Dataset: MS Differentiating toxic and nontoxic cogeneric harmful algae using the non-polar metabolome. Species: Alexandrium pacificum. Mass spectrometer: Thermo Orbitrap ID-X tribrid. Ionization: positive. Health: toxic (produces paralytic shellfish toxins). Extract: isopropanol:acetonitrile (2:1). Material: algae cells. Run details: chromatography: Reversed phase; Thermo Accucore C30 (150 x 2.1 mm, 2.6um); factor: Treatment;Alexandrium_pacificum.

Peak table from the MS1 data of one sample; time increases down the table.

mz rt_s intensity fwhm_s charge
685.500 139 6.3e5 4 -
798.481 139 6.1e5 7 1
714.390 139 5.5e5 3 -
784.557 139 5.3e5 4 -
427.303 140 2.9e6 3 1
790.547 140 1.2e6 3 1
559.388 140 1.1e6 3 2
872.589 140 1.0e6 2 1
502.810 140 8.6e5 4 2
620.392 140 8.6e5 3 -
749.568 140 8.5e5 3 1
506.849 140 7.0e5 3 2
848.587 140 6.8e5 3 -
422.348 140 6.6e5 3 -
667.418 140 6.5e5 3 -
802.510 140 6.2e5 9 1
354.345 140 6.0e5 3 -
662.463 140 5.9e5 3 -
584.395 140 5.7e5 4 1
721.508 140 5.3e5 7 -
628.500 140 3.8e6 3 1
838.547 140 2.9e6 3 1
564.462 140 7.8e5 4 -
537.375 140 7.3e5 3 -
629.347 140 6.6e5 4 -
807.466 140 6.6e5 3 1
890.599 140 6.2e5 3 -
968.665 140 5.7e5 4 1
589.350 140 5.1e5 4 -
584.473 141 4.0e6 4 1
624.447 141 2.4e6 3 1
887.480 141 1.0e6 3 1
648.447 141 7.5e5 3 1
589.429 141 6.4e5 3 -
776.531 141 5.6e5 2 -
728.510 141 2.2e6 3 1
706.489 141 8.4e5 3 1
848.588 141 7.0e5 2 -
802.589 141 6.6e5 3 1
354.337 141 5.4e5 9 -
880.613 142 1.1e6 4 1
910.640 142 9.5e5 4 1
508.436 142 8.1e5 3 -
400.426 142 8.1e5 3 -
409.347 142 7.9e5 4 1
545.402 142 7.3e5 4 -
966.703 142 1.6e6 2 1
758.563 142 1.1e6 2 1
836.586 142 8.8e5 3 1
720.505 142 8.4e5 6 -
980.719 142 8.2e5 2 1
872.631 142 8.2e5 2 -
431.384 142 7.9e5 8 -
860.588 142 7.8e5 12 1
510.488 142 6.3e5 3 -
906.672 142 6.3e5 2 -
468.441 142 6.0e5 3 -
776.510 142 5.9e5 3 1
501.376 143 1.8e6 3 1
714.536 143 1.8e6 3 1
748.407 143 1.3e6 3 1
828.604 143 1.1e6 3 1
862.646 143 8.3e5 3 1
792.560 143 7.9e5 4 1
423.383 143 7.1e5 4 1
668.473 143 6.6e5 4 1
807.556 143 6.1e5 3 1
452.395 143 2.7e6 3 1
670.510 143 1.4e6 4 1
818.620 143 7.7e5 3 1
485.360 143 6.5e5 4 1
748.534 143 6.1e5 5 -
457.350 144 3.1e6 3 1
846.573 144 2.3e6 9 1
374.307 144 1.9e6 4 1
903.596 144 1.4e6 2 1
848.588 144 1.2e6 6 1
615.366 144 1.0e6 3 1
340.394 144 9.5e5 3 -
897.559 144 9.4e5 8 -
844.521 144 8.2e5 6 -
433.329 144 7.6e5 3 -
610.410 144 6.6e5 4 -
475.376 144 6.5e5 3 -
453.394 144 6.2e5 6 1
579.366 144 5.9e5 3 -
775.471 144 5.3e5 3 -
353.266 145 4.2e6 3 1
708.543 145 3.8e6 4 -
685.578 145 2.5e6 3 -
703.588 145 2.0e6 4 -
406.329 145 1.9e6 5 1
815.527 145 1.3e6 3 1
832.594 145 1.1e6 5 1
683.544 145 9.3e5 3 -
479.334 145 8.1e5 4 -
850.498 145 7.9e5 3 -
992.594 145 7.9e5 10 -
533.255 145 7.3e5 4 1
1360.070 145 7.0e5 3 1
481.314 145 6.9e5 2 -
379.263 145 5.9e5 2 -
515.334 145 5.9e5 3 -
679.418 145 3.7e6 3 1
713.511 145 2.7e6 4 1
413.324 145 2.7e6 3 1
408.368 145 2.5e6 3 1
626.484 145 1.8e6 3 1
331.284 145 1.6e6 3 1
313.274 145 1.6e6 4 1
846.536 145 1.4e6 4 1
864.583 145 1.3e6 8 1
391.342 145 1.3e6 3 -
631.439 145 1.1e6 3 1
437.287 145 9.9e5 3 1
774.594 145 8.4e5 4 1
920.586 145 7.8e5 3 1
348.311 145 7.7e5 3 -
745.508 145 6.7e5 5 -
798.536 145 6.5e5 3 1
878.578 145 6.3e5 5 1
789.534 145 5.8e5 3 -
730.568 146 1.4e6 3 1
659.392 146 1.2e6 3 1
784.578 146 1.1e6 5 -
712.515 146 9.4e5 3 -
828.526 146 7.9e5 5 1
812.589 146 7.7e5 4 1
833.481 146 7.4e5 4 1
744.541 146 6.4e5 4 1
830.541 146 5.8e5 3 -
408.308 146 3.0e6 4 1
582.458 146 1.9e6 3 1
654.437 146 1.7e6 4 1
587.413 146 1.2e6 3 -
228.196 146 1.1e6 10 -
583.415 146 9.6e5 4 -
657.455 146 7.6e5 7 1
716.548 146 5.8e5 3 -
778.502 147 3.8e6 3 1
918.609 147 2.9e6 8 1
717.545 147 2.8e6 3 1
686.542 147 2.1e6 3 1
740.552 147 1.8e6 4 1
902.614 147 1.6e6 7 1
347.316 147 1.6e6 3 1
364.342 147 1.5e6 3 -
628.195 147 1.4e6 3 1
735.556 147 1.3e6 3 -
712.590 147 1.2e6 3 1
369.298 147 9.6e5 3 -
730.600 147 8.8e5 2 1
498.452 147 7.6e5 6 1
702.494 147 5.8e5 6 -
650.463 147 5.7e5 4 -
572.395 147 5.4e5 3 -
937.557 147 3.5e6 4 1
798.573 147 2.4e6 3 1
538.431 147 1.4e6 3 1
338.342 147 9.5e5 14 1
638.442 147 8.6e5 10 1
641.381 147 8.3e5 4 1
384.347 147 7.5e5 14 1
900.598 147 7.4e5 4 1
543.387 147 6.5e5 3 -
829.542 147 5.4e5 4 -
636.426 147 5.2e5 6 1
642.515 148 2.6e6 3 1
608.473 148 1.8e6 4 1
818.578 148 1.8e6 6 1
960.633 148 1.1e6 3 1
643.397 148 8.2e5 9 1
613.429 148 7.0e5 3 -
802.583 148 6.8e5 6 1
432.388 148 6.1e5 7 -
862.604 148 5.7e5 10 -
598.489 148 3.7e6 3 1
696.526 148 2.7e6 3 1
714.494 148 1.8e6 3 1
719.450 148 1.5e6 4 1
866.578 148 8.9e5 3 1
604.457 148 7.2e5 4 1
664.457 148 5.2e5 5 -
704.510 149 4.3e6 3 1
746.557 149 3.8e6 3 1
904.593 149 3.7e6 6 1
681.434 149 3.1e6 3 1
760.572 149 2.7e6 3 1
742.526 149 1.8e6 3 1
409.452 149 1.2e6 3 1
564.447 149 1.2e6 4 1
910.556 149 1.1e6 3 1
494.405 149 9.7e5 3 -
746.520 149 9.4e5 4 1
878.614 149 7.9e5 3 1
883.570 149 6.9e5 3 1
526.483 149 6.2e5 9 1
661.408 149 6.1e5 4 1
664.478 150 1.9e6 3 1
656.452 150 1.1e6 7 -
902.395 150 9.1e5 3 1
554.463 150 3.7e6 3 1
888.599 150 2.2e6 6 1
804.562 150 2.1e6 5 1
770.557 150 1.7e6 3 1
713.462 150 1.7e6 3 1
788.567 150 1.3e6 8 1
784.572 150 1.2e6 3 1
729.513 150 9.5e5 6 1
642.494 150 6.0e5 4 -
700.478 151 3.3e6 3 1
652.500 151 2.6e6 4 1
431.384 151 2.1e6 8 -
886.583 151 2.0e6 6 1
705.434 151 1.6e6 3 1
520.421 151 1.0e6 3 1
407.313 151 7.4e5 3 -
619.418 151 7.4e5 4 1
614.463 151 6.0e5 5 -
876.662 151 5.9e5 3 -
510.436 151 4.5e6 3 1
404.373 151 2.0e6 3 1
473.431 151 9.8e5 4 1
786.552 151 8.5e5 8 1
317.247 151 7.7e5 3 -
405.213 151 6.5e5 10 1
832.636 151 5.6e5 3 1
605.402 151 5.4e5 3 1
756.541 152 1.2e6 3 1
600.447 152 1.1e6 3 1
964.649 152 8.7e5 4 -
476.395 152 6.1e5 3 -
628.478 152 6.0e5 3 -
244.191 152 5.7e5 4 -
503.334 152 5.6e5 3 -
670.525 152 5.2e5 4 -
526.410 152 5.2e5 4 -
500.373 152 3.9e6 4 1
671.513 152 9.7e5 4 1
788.609 152 7.3e5 3 -
787.620 152 6.8e5 8 1
578.409 152 6.8e5 10 -
505.329 152 5.6e5 3 1
854.614 152 5.2e5 4 1
917.591 153 2.6e6 3 1
728.510 153 2.0e6 6 -
950.635 153 1.1e6 3 1
965.652 153 8.5e5 4 1
962.648 153 3.1e6 3 1
934.617 153 2.7e6 3 1
471.366 153 6.3e5 3 -
841.579 153 5.2e5 6 1
830.578 154 9.3e5 5 -
744.583 154 9.2e5 3 1
658.468 154 8.7e5 4 -
312.326 154 8.6e5 5 1
786.588 154 7.3e5 3 1
423.387 154 6.5e5 3 -
450.415 154 5.1e5 2 -
772.573 154 1.2e6 4 1
730.526 154 1.2e6 3 1
405.357 154 9.7e5 4 -
707.450 154 6.8e5 5 1
714.446 154 6.5e5 4 -
427.339 154 6.0e5 3 -
583.415 155 2.2e6 6 1
702.494 155 1.9e6 4 1
640.457 155 8.9e5 8 -
422.384 156 2.6e6 4 1
700.557 156 7.0e5 3 1
682.468 156 5.7e5 6 1
974.584 156 5.2e5 3 -
776.462 156 2.6e6 3 1
395.388 156 1.9e6 3 1
656.531 156 9.0e5 3 -
412.415 156 6.8e5 4 1
725.521 156 6.8e5 3 2
748.573 156 6.8e5 4 1
852.599 156 6.4e5 5 -
747.534 156 5.5e5 3 2
678.494 157 3.0e6 4 1
378.358 157 3.0e6 3 1
361.331 157 2.0e6 3 1
546.437 157 1.3e6 5 1
564.447 157 1.2e6 3 1
293.248 157 9.8e5 3 -
706.525 157 7.0e5 4 1
776.438 157 2.6e6 3 1
436.342 157 1.9e6 4 1
478.389 157 1.6e6 4 1
828.547 157 6.6e5 3 1
442.473 158 4.4e6 3 1
683.450 158 3.0e6 3 1
767.509 158 1.6e6 3 1
703.508 158 8.3e5 3 2
612.505 158 7.5e5 3 -
826.532 158 6.5e5 3 1
279.159 158 6.0e5 12 -
465.430 158 5.2e5 6 -
414.442 158 5.1e5 2 -
413.266 158 4.6e6 4 1
657.497 158 4.1e6 3 1
992.682 158 4.0e6 3 1
753.612 158 1.7e6 3 1
385.390 158 1.7e6 3 1
826.604 158 1.6e6 3 1
744.541 158 1.6e6 3 1
806.534 158 1.6e6 3 1
455.334 158 1.5e6 3 1
848.513 158 1.5e6 3 1
342.350 158 8.7e5 3 1
681.495 158 8.0e5 3 2
645.413 158 7.4e5 8 1
284.295 158 6.7e5 3 -
317.305 158 6.3e5 2 -
583.364 158 5.3e5 2 -
789.635 159 3.3e6 3 1
936.569 159 2.1e6 3 1
703.680 159 1.7e6 3 1
343.263 159 1.4e6 3 1
702.214 159 1.4e6 3 1
1051.829 159 1.2e6 2 1
659.482 159 8.7e5 3 2
681.413 159 6.7e5 2 -
754.526 159 6.4e5 4 -
912.605 159 6.2e5 2 -
922.560 159 5.9e5 5 1
726.494 159 5.7e5 4 1
818.578 159 5.1e5 6 -
689.439 159 5.1e5 5 1
704.510 159 2.1e6 6 1
804.562 159 1.4e6 3 1
854.636 159 1.0e6 2 1
1885.061 159 9.3e5 4 -
768.584 159 7.1e5 3 -
742.568 159 6.0e5 4 -
890.605 159 6.0e5 4 -
709.465 159 5.9e5 6 1
568.478 159 5.9e5 3 -
759.481 159 5.4e5 3 -
755.521 160 1.8e6 3 1
607.436 160 1.3e6 4 1
990.703 160 8.7e5 3 1
621.520 160 8.5e5 4 1
974.564 160 7.6e5 4 1
880.594 160 7.1e5 4 1
1879.604 160 6.9e5 2 1
360.290 160 6.8e5 4 -
693.472 160 5.7e5 3 -
694.526 160 5.3e5 3 -
756.541 161 2.3e6 5 1
880.540 161 1.7e6 4 1
788.567 161 1.6e6 4 1
684.484 161 1.3e6 5 1
883.643 161 7.0e5 2 -
1709.012 161 6.7e5 2 1
666.473 161 6.7e5 6 1
1032.662 161 6.2e5 3 1
520.421 161 5.1e5 3 -
798.588 161 3.4e6 5 1
812.604 161 2.7e6 4 1
766.583 161 2.4e6 3 1
976.599 161 1.5e6 4 1
875.584 161 1.5e6 3 1
690.473 161 1.3e6 6 1
868.570 161 1.0e6 10 1
654.494 161 9.9e5 7 1
905.625 161 8.5e5 4 1
615.455 161 7.6e5 2 2
173.448 161 7.3e5 9 -
698.542 161 6.6e5 3 -
1018.646 161 6.5e5 4 -
673.444 161 5.8e5 3 -
708.484 162 2.7e6 5 1
593.441 162 2.0e6 4 1
660.484 162 1.7e6 7 1
869.648 162 1.5e6 3 1
502.410 162 1.4e6 4 1
864.693 162 1.1e6 3 1
507.366 162 9.2e5 4 -
1884.058 162 8.2e5 4 -
976.651 162 7.6e5 3 1
840.620 162 4.4e6 3 1
561.415 162 1.3e6 3 1
655.489 162 1.0e6 4 1
668.489 162 9.4e5 10 1
713.439 162 8.9e5 8 -
673.445 162 7.8e5 4 -
1168.850 162 5.2e5 3 1
671.428 162 5.1e5 9 1
698.557 163 4.3e6 3 1
828.599 163 3.4e6 4 1
712.572 163 2.8e6 3 1
583.415 163 2.6e6 4 1
730.583 163 1.6e6 4 1
792.541 163 1.4e6 3 1
724.557 163 1.2e6 4 1
611.452 163 1.2e6 3 1
654.515 163 1.2e6 2 1
458.420 163 9.2e5 4 -
